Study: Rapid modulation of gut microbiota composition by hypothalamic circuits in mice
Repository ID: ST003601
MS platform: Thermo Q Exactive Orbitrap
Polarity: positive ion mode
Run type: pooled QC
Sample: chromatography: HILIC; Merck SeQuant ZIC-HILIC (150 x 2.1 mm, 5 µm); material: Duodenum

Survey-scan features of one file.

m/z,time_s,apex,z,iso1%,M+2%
76.0393,1520,4.1e5,-,-,-
124.1001,1520,3.3e5,-,-,-
113.0709,1520,2.4e5,-,-,-
60.0447,1520,2.3e5,-,-,-
69.0448,1520,2.1e5,-,-,-
76.0758,1520,1.5e5,-,-,-
128.0818,1520,1.4e5,-,-,-
140.0818,1520,1.4e5,-,-,-
121.0648,1520,1.3e5,-,-,-
122.0712,1520,1.3e5,-,-,-
75.0571,1520,9.9e4,-,-,-
110.0600,1520,8.4e4,-,-,-
145.0971,1520,8.4e4,-,-,-
120.1018,1520,7.8e4,-,-,-
155.0814,1520,7.7e4,-,-,-
154.0974,1520,7.5e4,-,-,-
157.0971,1520,7.1e4,-,-,-
126.0549,1520,7.0e4,-,-,-
130.0974,1520,6.7e4,-,-,-
142.0975,1520,6.1e4,-,-,-
136.0869,1520,6.0e4,-,-,-
110.0713,1520,5.5e4,-,-,-
180.0865,1520,4.9e4,-,-,-
122.0844,1523,4.2e5,-,-,-
177.1022,1523,1.1e5,-,-,-
60.0811,1530,2.1e5,-,-,-
134.0633,1530,8.3e4,-,-,-
160.0756,1530,6.3e4,-,-,-
84.0574,1533,4.0e5,-,-,-
141.1134,1533,3.9e5,-,-,-
277.9217,1536,6.1e4,-,-,-
74.0601,1543,6.1e5,-,-,-
83.0394,1543,1.1e5,-,-,-
142.9480,1543,7.5e4,-,-,-
83.0807,1546,1.8e5,-,-,-
81.0424,1546,1.2e5,-,-,-
81.0640,1546,5.2e4,-,-,-
88.0757,1555,8.0e5,-,-,-
66.0340,1555,2.5e5,1,8,-
208.9183,1555,1.3e5,-,-,-
